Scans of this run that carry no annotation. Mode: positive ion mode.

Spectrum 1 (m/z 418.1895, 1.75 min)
72.0472 25
86.0641 34
102.0278 17
116.0458 22
129.0762 57
136.0490 17
136.9977 473
138.0026 32
144.0565 18
150.0319 22
159.0653 21
173.1073 38
185.0760 51
193.0761 28
194.0614 999
195.0634 145
208.0773 96
211.0890 29
225.1036 22
229.1367 28
239.0418 17
261.0558 22
265.1377 60
282.1681 160
283.1740 23
341.0983 20
400.1806 21
418.1899 347

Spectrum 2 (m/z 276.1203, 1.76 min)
93.0386 82
95.0301 34
105.0401 42
107.0191 35
116.0415 54
117.0370 42
118.0382 272
121.0495 34
130.0374 75
132.0548 147
133.0387 47
135.0546 35
142.0411 52
143.0487 69
144.0558 285
145.0608 46
146.0349 849
147.0383 75
151.0593 41
158.0585 65
159.0679 139
170.0378 135
177.0798 49
185.0802 66
188.0498 999
189.0528 86
228.0898 37
274.1298 100

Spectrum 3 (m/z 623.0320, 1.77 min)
331.9416 81
351.9504 39
353.9489 41
393.9616 187
413.9673 95
415.9647 100
455.9810 156
457.9812 44
475.9914 153
477.9852 288
478.9869 39
540.0035 912
541.0064 84
558.0133 277
623.0322 999

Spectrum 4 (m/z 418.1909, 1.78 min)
72.0468 43
86.0658 41
116.0434 24
129.0771 19
130.0233 20
130.0595 21
136.9982 469
138.0024 55
155.0586 24
156.0534 18
159.0657 28
173.1064 30
185.0737 19
187.0638 26
187.0894 18
189.1038 18
193.0795 18
194.0610 999
195.0652 122
208.0771 110
209.0823 27
215.1198 18
223.0783 18
229.1352 32
265.1431 101
282.1682 204
283.1693 46
418.1898 315

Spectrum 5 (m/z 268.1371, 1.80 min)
79.0229 62
84.9964 999
95.0221 73
105.0036 235
109.0000 79
110.0434 166
116.0426 60
117.0409 71
120.0548 285
125.0378 55
136.0358 449
137.0410 67
139.1000 117
144.0774 105
147.0529 69
148.0546 63
159.0556 73
164.0513 80
166.0321 60
168.0371 77
172.0545 95
179.0596 72
185.0812 92
195.0773 61
200.9863 58
207.0425 109
222.0882 171
266.1083 96

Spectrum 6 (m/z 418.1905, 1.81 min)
72.0469 15
86.0641 34
110.0429 16
129.0754 23
129.1132 15
136.9980 475
138.0004 45
159.0657 24
173.1033 17
184.0704 18
185.0753 15
193.0800 15
194.0606 999
195.0646 130
208.0768 141
209.0852 16
230.1352 15
255.0821 16
258.0825 17
258.1327 16
265.1393 75
266.1460 17
282.1685 152
283.0681 14
283.1689 46
400.1810 21
402.1640 15
418.1896 214

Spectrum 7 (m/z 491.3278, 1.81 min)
84.9965 111
127.0042 13
129.0752 11
144.0765 17
184.0670 11
185.0771 21
186.0805 15
187.0758 159
188.0794 17
199.0909 10
201.1061 13
244.1060 16
245.0571 15
246.1538 999
247.1565 169
248.1577 28
432.2235 14
450.2359 23

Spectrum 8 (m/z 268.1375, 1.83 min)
79.0221 62
84.9968 999
86.0018 87
93.0378 83
95.0181 65
105.0026 185
111.0505 60
120.0559 70
121.0558 121
125.0319 59
125.9963 67
130.0381 58
132.0173 117
136.0367 288
142.0535 61
144.0772 111
147.0568 71
160.0528 78
164.0498 101
185.0693 60
197.0772 71
197.1098 61
204.0844 78
207.0467 84
209.0646 78
222.0846 59
223.1355 58
266.1213 109

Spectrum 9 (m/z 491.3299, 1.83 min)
84.9964 104
86.0008 11
127.0038 11
144.0798 30
161.0685 11
185.0768 23
186.0835 12
187.0758 178
188.0793 31
229.1033 11
246.1541 999
247.1576 158
248.1591 16
448.2207 13
450.2397 13

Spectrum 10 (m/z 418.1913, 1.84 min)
72.0466 28
84.0496 17
86.0645 20
127.0070 20
129.0738 30
132.0552 14
136.9977 490
138.0017 52
145.0387 17
159.0681 30
161.0676 16
186.0866 14
194.0610 999
195.0641 86
196.0688 18
201.1043 15
208.0777 74
211.0897 16
227.0827 16
229.1363 18
235.0337 17
256.0976 20
258.1458 16
265.1399 68
282.1667 179
283.1650 16
305.1845 15
418.1898 283

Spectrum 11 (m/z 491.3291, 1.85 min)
84.9968 108
127.0063 15
144.0768 22
185.0786 12
186.0854 15
187.0752 199
188.0787 14
229.1058 11
246.1537 999
247.1580 129
248.1594 14
448.2225 15

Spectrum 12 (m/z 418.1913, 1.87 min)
86.0640 25
120.0552 14
127.0593 14
129.0765 28
136.9977 501
138.0022 44
156.0505 14
159.0684 20
166.0284 13
184.0683 12
185.0770 19
194.0606 999
195.0640 122
208.0786 80
209.0824 21
211.0927 14
229.1372 26
235.0308 14
259.0405 14
265.1037 14
265.1390 71
273.1124 14
282.1665 162
283.1715 25
297.1186 13
400.1732 14
401.1789 23
418.1891 313

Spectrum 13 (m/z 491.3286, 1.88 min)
84.9967 130
86.0005 13
86.0628 10
127.0070 10
144.0775 37
184.0686 11
185.0746 33
186.0856 21
187.0755 166
188.0797 13
201.1048 10
209.0567 11
229.0988 11
246.1537 999
247.1567 154
248.1573 11
267.1137 16
450.2316 22
452.2473 11

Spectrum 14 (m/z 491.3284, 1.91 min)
72.0491 13
84.9969 93
86.0647 18
120.0539 13
127.0062 31
144.0760 27
184.0706 27
185.0778 47
186.0837 21
187.0514 13
187.0758 167
201.0990 12
209.0581 12
211.0930 21
227.0114 12
229.1017 15
246.1537 999
247.1574 145
262.0941 13
268.1432 14
297.0648 13
317.0831 12
320.0829 13
384.1927 11
432.2256 12
448.2216 24
450.2336 27
452.2524 21

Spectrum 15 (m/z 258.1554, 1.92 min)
69.0350 83
84.9965 999
91.0227 113
97.0338 73
98.9546 86
104.0787 202
105.0405 77
107.0554 77
110.0435 133
119.0589 77
124.0121 418
124.9723 317
131.0592 80
135.0547 81
141.0449 65
144.0773 121
147.0561 86
149.0692 66
154.1014 98
165.0376 75
165.0677 82
170.0388 128
177.0659 86
183.0771 82
184.0515 214
197.1123 76
199.0764 80
258.1545 90

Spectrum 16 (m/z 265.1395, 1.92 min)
70.0291 103
72.0470 121
84.9963 574
93.0402 102
103.0237 118
105.0043 239
105.0429 48
110.0422 52
110.0696 150
116.0422 252
119.0553 47
120.0540 999
121.0555 84
123.0192 48
123.0552 75
125.0699 49
133.0755 42
136.0338 92
144.0782 105
145.0748 43
151.0478 52
157.0487 64
163.0879 54
167.0655 43
167.0863 53
175.0989 44
192.0783 43
222.0930 49

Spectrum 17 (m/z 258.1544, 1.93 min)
84.0114 87
84.0481 59
84.9964 999
86.0643 152
93.0400 52
98.0286 60
98.9529 98
104.0785 172
105.0403 109
123.0527 74
124.0118 116
124.9729 431
127.0063 70
131.0583 63
137.0333 65
137.0703 56
144.0771 99
147.0596 80
152.9966 55
161.0748 91
166.0407 56
170.0380 129
176.0510 58
184.0546 82
197.1083 56
199.0799 143
213.0480 73
258.1563 158

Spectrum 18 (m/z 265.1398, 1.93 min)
70.0314 114
72.0482 57
79.0232 49
84.9965 491
86.0648 45
91.0225 77
103.0253 125
105.0054 167
105.0410 56
110.0428 34
110.0675 114
116.0422 255
120.0534 999
121.0574 95
128.0087 37
136.0363 118
137.0817 53
139.0968 52
144.0776 61
162.0337 35
162.9830 35
163.0895 68
166.0622 63
167.0824 45
175.0951 40
201.0364 35
207.0520 49
265.1425 38

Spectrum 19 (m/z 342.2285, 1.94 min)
70.0311 48
82.0355 40
95.0306 52
96.0518 48
102.0275 39
112.0837 133
124.0488 173
142.0596 141
152.0461 56
158.0912 41
165.1155 58
168.0664 147
169.0671 40
181.0773 76
182.0702 59
183.0890 64
186.0868 40
200.1263 46
209.1452 378
229.1372 209
237.1423 140
255.1539 242
283.1526 247
284.1513 43
294.1689 112
296.2303 43
324.1381 40
342.2278 999

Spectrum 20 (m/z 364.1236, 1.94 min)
91.0238 102
95.0286 70
109.0479 71
112.9894 217
113.9950 75
118.0597 103
120.0526 170
140.9853 89
141.9947 780
143.0000 248
143.9899 75
149.0701 72
167.0285 138
168.0360 397
183.0596 172
185.0839 81
188.0512 86
201.0711 240
261.0534 502
262.0592 74
265.1397 319
287.0954 999
288.0956 152
302.1197 691
303.1209 226
304.1240 78
320.1299 295
337.1966 87

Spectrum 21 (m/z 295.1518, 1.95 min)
84.9292 32
86.0656 32
91.0241 175
95.0562 28
109.0343 30
119.0207 190
120.0252 27
120.0526 121
132.0552 37
132.0729 30
136.0496 999
137.0558 140
146.0351 30
147.0304 27
152.0464 40
162.0167 59
163.0222 27
185.0769 27
187.0923 28
188.0872 39
191.0544 33
197.0541 39
209.0851 32
229.0750 34
233.1528 29
237.0934 27
279.1075 43
293.1820 29

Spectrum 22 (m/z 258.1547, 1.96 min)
84.0487 69
84.9966 999
86.0004 52
91.0220 57
95.0277 52
98.0320 53
98.9538 95
104.0780 117
105.0394 68
107.0566 62
120.0513 75
123.0560 70
124.0124 240
124.9739 178
125.0695 59
127.0087 68
144.0760 110
149.0347 54
153.9950 55
154.1014 54
161.0714 61
169.0572 60
170.0357 70
175.0880 65
184.0544 110
199.0785 162
256.0991 53
258.1525 102

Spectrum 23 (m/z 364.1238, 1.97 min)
91.0225 85
109.0413 93
112.9883 189
118.0583 151
119.0221 120
120.0542 172
136.9925 81
141.9948 899
143.0024 382
144.0043 106
144.0551 111
168.0363 472
169.0408 99
170.0327 106
183.0636 285
184.0661 83
185.0770 231
201.0731 356
203.0315 110
261.0170 108
261.0541 472
265.1387 139
287.0943 999
288.0974 150
302.1193 760
303.1195 97
319.1817 134
320.1308 496

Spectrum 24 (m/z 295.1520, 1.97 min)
79.0216 46
81.0379 33
86.0630 35
91.0226 203
97.0362 26
100.0497 26
103.0250 24
107.0216 30
109.0363 28
110.0417 36
112.0109 28
118.0343 33
119.0217 153
120.0529 74
129.0752 33
132.0543 81
136.0496 999
137.0514 47
159.0937 32
161.0815 29
162.0210 39
163.0498 32
185.0589 32
188.0878 30
189.0993 24
225.0913 24
237.0986 24
293.1489 40

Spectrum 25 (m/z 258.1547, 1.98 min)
84.0499 71
84.9960 999
86.0640 52
95.0238 52
97.0338 54
104.0792 82
105.0414 56
107.0577 67
110.0405 87
120.0536 56
124.0129 167
124.9748 175
131.0359 46
133.0742 86
135.0580 91
144.0750 103
147.0585 48
165.0680 85
166.0441 67
175.0891 46
177.0683 48
179.0865 77
184.0513 115
185.0746 56
196.1157 46
199.0769 188
200.1053 63
258.1543 138

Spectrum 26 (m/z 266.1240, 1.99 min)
72.0473 272
73.0508 75
79.0099 60
84.9262 101
84.9962 999
95.0310 76
103.0244 72
105.0048 343
105.0400 162
110.0430 84
110.0683 241
116.0401 100
119.0214 62
120.0529 751
121.0584 196
123.0193 117
136.0370 269
139.0119 66
139.0827 66
144.0757 92
151.0879 70
152.0089 69
152.0457 60
199.1130 60
200.1073 68
207.0458 196
211.1160 57
219.0966 58

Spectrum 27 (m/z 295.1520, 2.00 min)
81.0363 40
84.0498 22
91.0236 213
95.0566 34
107.0564 28
109.0376 45
112.0465 23
118.0407 25
119.0226 197
120.0543 69
121.0372 44
124.0686 25
125.0699 29
132.0553 62
136.0498 999
137.0549 73
138.0297 25
144.0250 23
151.0873 26
155.0307 22
161.0837 46
162.0202 48
166.0386 23
169.1136 22
184.0714 30
185.0743 26
279.1049 29
295.1499 53

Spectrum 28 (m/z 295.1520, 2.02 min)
86.0653 37
91.0230 124
97.0336 21
102.0263 23
107.0171 25
109.0465 28
110.0417 19
119.0216 247
120.0233 27
120.0521 74
121.0573 19
127.0074 20
130.0392 35
131.0602 19
132.0550 35
136.0494 999
137.0528 95
139.0232 18
145.0391 21
149.0824 18
156.9927 21
162.0174 52
162.0661 24
184.0522 20
196.0953 21
277.1384 37
279.1046 42
295.1523 69

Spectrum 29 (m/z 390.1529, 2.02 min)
86.0657 232
113.0789 95
118.0374 139
120.0546 167
125.9961 102
127.0049 420
143.0962 82
159.0664 98
161.0481 999
162.0539 83
167.0049 205
177.0255 141
183.0706 615
184.0691 592
185.0787 659
186.0807 100
187.0882 106
199.1234 81
216.1378 91
227.0467 149
244.0733 363
245.0781 124
267.1010 116
270.0552 171
285.1124 155
287.0814 243
344.1905 195
346.1594 172

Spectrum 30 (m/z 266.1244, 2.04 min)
68.9993 39
72.0478 149
77.0059 50
79.0225 53
82.0332 40
84.9963 999
103.0235 74
105.0042 292
105.0406 50
110.0407 56
110.0677 106
120.0529 632
121.0559 138
123.0161 53
129.0528 43
131.0228 43
131.0575 69
135.0167 39
136.0358 195
137.0809 43
144.0764 57
146.0382 40
148.9958 45
149.0726 47
166.0665 53
189.0699 48
207.0458 48
266.1230 77

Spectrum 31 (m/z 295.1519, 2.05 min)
91.0228 200
107.0204 36
109.0396 29
110.0446 31
118.0389 32
119.0220 222
119.0580 26
120.0287 25
120.0539 120
130.0367 24
132.0548 54
136.0496 999
137.0518 52
147.0573 23
151.0542 30
161.0842 47
162.0231 37
166.0609 28
169.0492 27
178.0637 33
184.0811 21
185.0470 22
188.0869 35
189.1079 26
204.0486 22
207.0697 21
231.0880 27
295.1516 39

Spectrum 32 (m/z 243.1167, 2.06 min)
84.0126 72
84.0492 26
84.9966 999
86.0010 21
86.0649 200
91.0252 17
95.0547 16
97.0332 27
99.0118 15
105.0405 46
107.0566 27
111.0138 23
121.0704 22
123.0516 21
125.9980 16
128.0098 17
129.0480 35
131.0595 29
132.0753 21
135.0617 18
144.0762 95
151.0842 15
158.9919 16
161.0737 21
167.0839 22
169.0430 20
187.0748 114
241.1353 37

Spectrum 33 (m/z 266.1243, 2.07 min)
72.0472 138
81.0365 43
84.0470 41
84.9968 999
85.9987 37
95.0258 51
103.0245 121
105.0051 271
105.0408 36
106.0071 33
107.0559 33
110.0674 97
116.0440 68
120.0536 437
121.0574 168
122.0757 33
123.0169 38
129.0513 36
132.0539 45
135.0603 33
136.0362 141
144.0787 78
155.0592 48
166.0630 54
170.0519 30
207.0442 91
264.1561 38
266.1251 60

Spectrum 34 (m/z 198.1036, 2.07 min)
79.0220 199
80.0201 63
84.0468 79
91.0231 83
93.0387 67
95.0301 999
95.0518 64
96.0343 55
97.0327 56
107.0194 64
108.0513 72
109.0699 51
111.0213 51
111.0607 53
118.9855 123
119.0566 75
121.0098 81
121.0385 85
121.0738 49
133.0686 66
135.0545 102
135.9915 117
136.0712 48
137.0204 56
140.0813 50
148.9983 49
179.0134 363
180.0170 135

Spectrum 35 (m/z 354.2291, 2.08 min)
84.0489 33
86.0635 35
95.0300 69
95.0557 47
100.0090 29
116.0425 39
116.0796 38
126.0265 24
128.0789 70
136.0611 122
137.0648 22
144.0787 32
150.0670 24
166.0390 26
182.0703 89
185.0774 48
186.0857 22
214.0898 22
225.1048 38
241.1376 260
242.1398 41
251.1590 79
263.1617 38
281.1791 23
308.2227 36
309.1662 32
310.2365 24
354.2293 999

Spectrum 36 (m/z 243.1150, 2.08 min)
69.0359 22
79.0226 34
84.0126 126
84.0493 63
84.9964 999
85.0329 20
86.0008 39
86.0649 265
91.0246 45
99.0148 20
102.0612 25
105.0393 23
107.0559 35
109.0463 28
116.0792 18
119.0566 37
120.0556 19
130.0489 22
131.0615 33
132.0748 21
135.0600 18
144.0780 85
163.0502 31
169.0442 18
181.0574 22
187.0762 89
191.0912 23
241.1375 72

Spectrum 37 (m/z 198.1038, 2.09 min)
65.0043 60
79.0217 75
81.0354 42
84.0514 59
91.0249 128
95.0301 999
97.0353 86
103.0308 48
105.0071 60
115.0260 46
117.0411 52
118.9850 143
119.0337 43
121.0137 111
135.9911 159
137.0701 91
139.0245 60
154.1087 52
163.9847 49
176.9596 43
179.0124 463

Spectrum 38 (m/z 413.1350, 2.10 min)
84.0132 25
110.0417 25
120.0362 44
127.0064 26
136.0360 999
137.0363 84
156.0522 29
157.0714 26
162.0178 845
163.0203 81
169.0380 28
171.0909 35
185.0781 120
186.0826 58
197.1102 28
201.1025 29
213.1081 25
219.0820 26
228.1150 35
229.1382 40
241.1131 27
266.0954 28
268.0950 29
279.0687 27
281.0854 398
282.0891 25
309.1720 41
411.2169 32

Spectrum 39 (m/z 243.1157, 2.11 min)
69.0354 31
81.0368 22
84.0131 111
84.9964 999
85.0331 32
85.9990 36
86.0645 185
91.0242 49
107.0568 28
109.0344 33
110.0432 36
111.0509 28
119.0570 22
120.0543 22
123.0560 35
123.0906 22
129.0463 29
132.0731 27
135.0558 30
137.0698 38
144.0762 87
145.0775 32
151.0899 23
161.0744 23
169.0453 43
187.0746 92
189.0697 24
241.1387 34

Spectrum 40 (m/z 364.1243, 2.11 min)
86.0650 97
91.0242 192
95.0292 115
110.0389 148
112.9879 136
119.0192 101
120.0533 247
127.0075 116
136.9935 112
141.9948 798
143.0021 394
167.0295 109
168.0363 820
169.0381 123
170.0324 108
183.0601 281
184.0631 133
185.0790 113
199.0759 112
201.0706 496
202.0762 119
261.0558 461
281.0642 119
287.0963 999
302.1204 807
303.1206 172
320.1316 417
337.1936 137

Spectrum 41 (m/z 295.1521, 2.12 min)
81.0366 11
84.0490 12
86.0649 25
91.0238 155
105.0410 12
109.0360 17
110.0435 11
111.0525 13
118.0385 23
119.0213 192
120.0251 21
120.0523 47
122.0669 11
127.0074 14
130.0577 11
132.0545 26
136.0497 999
137.0533 63
147.0209 10
161.0822 17
162.0174 32
163.0540 10
184.0691 13
211.1327 13
233.0557 12
237.1409 11
255.1514 12
295.1545 13

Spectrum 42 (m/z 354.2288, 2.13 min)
95.0300 47
95.0537 23
98.0343 19
100.0106 29
105.0393 28
110.0424 21
116.0786 33
121.0541 28
127.0074 39
128.0805 93
129.0757 22
136.0597 95
144.0768 19
166.0382 36
168.0796 37
178.0678 20
179.0957 25
182.0728 100
185.0770 30
196.0783 19
197.1479 23
225.1038 28
241.1376 293
242.1423 40
251.1612 110
308.2173 23
309.1685 39
354.2291 999

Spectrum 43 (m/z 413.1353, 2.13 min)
86.0661 26
110.0445 21
116.0434 22
120.0376 41
136.0359 999
137.0403 44
156.0527 17
157.0760 30
162.0184 658
163.0185 35
171.0908 24
184.0700 31
185.0787 92
186.0732 25
187.0812 33
197.1112 21
201.1049 18
213.1041 18
215.1196 19
225.0857 19
227.1040 30
229.1377 36
253.0966 18
267.1051 16
281.0850 299
282.0882 45
352.1992 22
411.2219 19

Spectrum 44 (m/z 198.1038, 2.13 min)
68.0136 99
79.0197 57
81.0383 92
83.0172 77
84.9256 69
91.0214 98
93.0376 49
95.0296 999
96.0300 47
97.0108 61
98.0071 56
105.0412 70
108.0522 54
111.0277 104
117.0427 60
118.9842 220
121.0079 158
121.0405 52
123.0153 77
123.0543 51
135.0552 90
135.9910 169
136.0741 51
153.1149 90
171.0622 47
179.0118 850
180.0146 65
181.0211 72

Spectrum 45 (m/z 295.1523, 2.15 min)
84.0490 14
86.0647 20
91.0230 162
92.0271 16
109.0385 15
119.0212 231
120.0239 18
120.0530 54
121.0391 11
122.0412 11
132.0544 17
132.0755 12
136.0497 999
137.0533 65
150.0518 16
162.0171 24
207.0806 12
236.1090 11
295.1488 13

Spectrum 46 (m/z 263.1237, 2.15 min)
70.0309 61
72.0465 76
77.0060 18
84.9969 179
86.0648 23
91.0247 16
93.0384 23
103.0239 102
105.0051 62
107.0208 36
109.0358 16
116.0220 17
116.0431 236
117.0271 16
120.0532 999
121.0567 75
130.0407 22
139.0505 16
143.0416 16
144.0776 17
145.0768 21
149.0704 18
163.0897 22
166.0659 25
171.0654 19
175.0644 18
197.0902 22
261.1057 25

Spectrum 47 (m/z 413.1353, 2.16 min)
72.0503 21
95.0299 18
102.0255 28
110.0431 18
116.0427 34
120.0391 42
125.9970 20
127.0611 17
129.0751 22
136.0363 999
137.0386 92
156.0539 24
157.0742 16
162.0179 696
163.0194 57
183.0910 17
185.0766 56
187.0829 17
196.0756 16
198.1035 17
201.1040 32
213.1027 23
227.1139 18
229.1366 18
281.0852 323
282.0887 47
309.1675 19
411.1598 20

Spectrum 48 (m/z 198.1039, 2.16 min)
68.0156 48
77.0055 59
78.9953 64
82.0314 46
84.0481 79
91.0228 103
94.0178 44
95.0296 999
95.0576 58
97.0355 74
103.0259 41
107.0215 48
111.0278 91
118.9839 154
121.0060 84
122.0066 47
123.0157 61
123.0547 56
128.0352 73
130.0370 60
133.0408 81
135.9903 223
151.0120 47
158.9483 41
171.0160 46
179.0123 604
180.0165 87
182.0003 63

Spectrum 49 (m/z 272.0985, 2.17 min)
70.0309 102
79.0204 82
81.0371 109
110.0424 219
116.0420 140
118.0363 128
119.0577 79
120.0163 297
122.0321 133
129.0765 79
130.0381 80
132.0186 999
133.0221 164
133.0745 98
134.0349 186
136.0498 80
137.0353 77
146.0358 387
169.0267 86
170.0354 135
172.0527 332
175.0954 93
190.0662 83
200.0524 130
211.0779 82
218.0630 274
224.0202 80
234.0078 77

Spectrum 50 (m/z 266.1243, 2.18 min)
70.0313 25
72.0469 138
73.0515 38
79.0221 31
84.9966 999
85.9994 62
95.0294 28
103.0256 68
104.0275 33
105.0049 307
105.0406 23
107.0203 24
110.0422 45
110.0675 25
116.0445 27
117.0408 24
120.0532 495
121.0568 147
123.0173 35
129.0744 33
136.0347 58
144.0771 85
149.0374 25
164.0472 30
166.0630 81
207.0464 102
233.1240 25
266.1228 49

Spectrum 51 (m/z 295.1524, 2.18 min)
86.0651 25
91.0237 152
92.0268 13
118.0373 16
119.0217 199
120.0245 16
120.0529 34
121.0364 14
132.0564 18
132.0740 15
136.0499 999
137.0534 52
162.0178 30
185.0775 14
295.1516 11

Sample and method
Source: Clitocybe Gray Group
MS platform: impact HD
Study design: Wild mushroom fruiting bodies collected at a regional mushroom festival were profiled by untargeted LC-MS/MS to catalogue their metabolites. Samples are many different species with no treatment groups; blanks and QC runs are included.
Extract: methanol
Material: mushroom fruiting body tissue
Setting: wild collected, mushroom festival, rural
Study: Mount Pisgah Mushrooms 2019 Samples
